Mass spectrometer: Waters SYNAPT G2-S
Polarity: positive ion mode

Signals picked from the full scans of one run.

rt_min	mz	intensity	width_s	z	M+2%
9.15	195.185	4.7e2	53	-	-
9.15	300.812	3.4e2	28	-	-
9.20	289.141	1.0e3	49	-	-
9.20	439.194	1.0e3	57	-	-
9.20	178.086	1.0e3	20	-	-
9.20	166.107	9.2e2	28	-	-
9.20	146.093	8.8e2	17	-	-
9.20	351.140	5.8e2	52	-	-
9.20	280.097	4.0e2	24	-	-
9.20	376.215	3.6e2	37	-	-
9.20	239.138	3.5e2	20	-	-
9.26	188.129	1.7e3	20	-	-
9.26	429.238	1.6e3	37	-	-
9.26	351.097	1.0e3	33	-	-
9.26	213.097	1.0e3	15	-	-
9.26	510.192	7.9e2	15	-	-
9.26	206.118	7.0e2	32	-	-
9.26	148.097	6.9e2	20	-	-
9.26	138.055	6.5e2	25	-	-
9.26	110.072	6.2e2	17	-	-
9.26	722.501	5.7e2	37	-	-
9.26	489.319	5.0e2	20	-	-
9.26	209.165	4.6e2	32	-	-
9.26	199.182	4.2e2	28	-	-
9.34	230.124	1.8e3	28	-	-
9.34	224.128	1.7e3	42	-	-
9.34	168.102	1.6e3	17	-	-
9.34	173.129	1.1e3	24	-	-
9.34	837.234	1.0e3	40	1	-
9.34	279.685	9.2e2	32	-	-
9.34	308.185	8.5e2	28	-	-
9.34	457.270	8.4e2	57	-	-
9.34	355.262	8.1e2	21	-	-
9.34	143.119	7.2e2	24	-	-
9.34	133.087	7.2e2	20	-	-
9.34	309.219	6.4e2	37	-	-
9.34	195.121	6.4e2	28	-	-
9.34	323.196	6.3e2	25	-	-
9.34	174.089	6.2e2	49	-	-
9.34	283.048	4.9e2	28	-	-
9.34	219.134	4.3e2	20	-	-
9.34	266.998	4.1e2	32	-	-
9.40	130.087	1.7e3	20	-	-
9.40	245.149	1.6e3	17	-	-
9.40	209.172	1.5e3	37	-	-
9.40	114.092	1.4e3	17	-	-
9.40	331.192	1.4e3	24	-	-
9.40	268.262	1.3e3	20	-	-
9.40	310.175	1.1e3	25	-	-
9.40	209.154	1.1e3	25	-	-
9.40	297.021	8.5e2	13	-	-
9.40	226.143	8.1e2	25	-	-
9.40	511.295	6.8e2	17	-	-
9.40	145.050	4.7e2	24	-	-
9.40	764.212	4.7e2	68	-	-
9.40	538.163	4.0e2	40	-	-
9.48	386.217	9.2e2	20	-	-
9.48	209.201	4.9e2	122	-	-
9.48	201.934	4.6e2	42	-	-
9.54	162.093	1.8e3	20	-	-
9.54	162.330	1.1e3	15	-	-
9.54	688.185	8.0e2	37	-	-
9.54	348.324	6.2e2	57	-	-
9.54	163.075	5.0e2	57	-	-
9.54	192.138	4.9e2	93	-	-
9.62	162.382	1.5e3	23	-	-
9.62	162.469	1.3e3	23	-	-
9.68	536.163	1.2e3	227	-	-
9.68	165.967	8.0e2	15	-	-
9.73	203.140	1.8e3	23	-	-
9.73	162.242	1.7e3	20	-	-
9.73	115.051	1.7e3	20	-	-
9.73	162.368	1.6e3	23	-	-
9.73	361.039	1.5e3	15	-	-
9.73	162.252	1.0e3	20	-	-
9.73	162.342	8.6e2	23	-	-
9.73	172.031	4.6e2	20	-	-
9.87	144.138	1.7e3	16	-	-
9.87	357.065	6.8e2	25	-	-
9.87	368.423	3.8e2	60	-	-
9.95	503.106	6.7e2	85	-	-
9.95	283.174	6.5e2	32	-	-
9.95	177.112	5.6e2	12	-	-
9.95	238.143	4.5e2	21	-	-
9.95	343.015	3.8e2	37	-	-
9.95	231.252	3.7e2	17	-	-
9.95	550.343	2.8e2	41	-	-
10.01	361.202	1.4e3	28	-	-
10.01	330.200	1.2e3	24	-	-
10.01	224.986	1.1e3	15	-	-
10.01	148.097	7.7e2	33	-	-
10.01	342.201	6.7e2	20	-	-
10.01	223.064	3.3e2	32	-	-
10.09	128.082	1.5e3	17	-	-
10.09	184.090	1.3e3	37	-	-
10.09	230.096	1.2e3	28	-	-
10.09	111.056	1.1e3	25	-	-
10.09	104.071	1.1e3	15	-	-
10.09	109.076	9.3e2	37	-	-
10.15	186.106	1.3e3	48	-	-
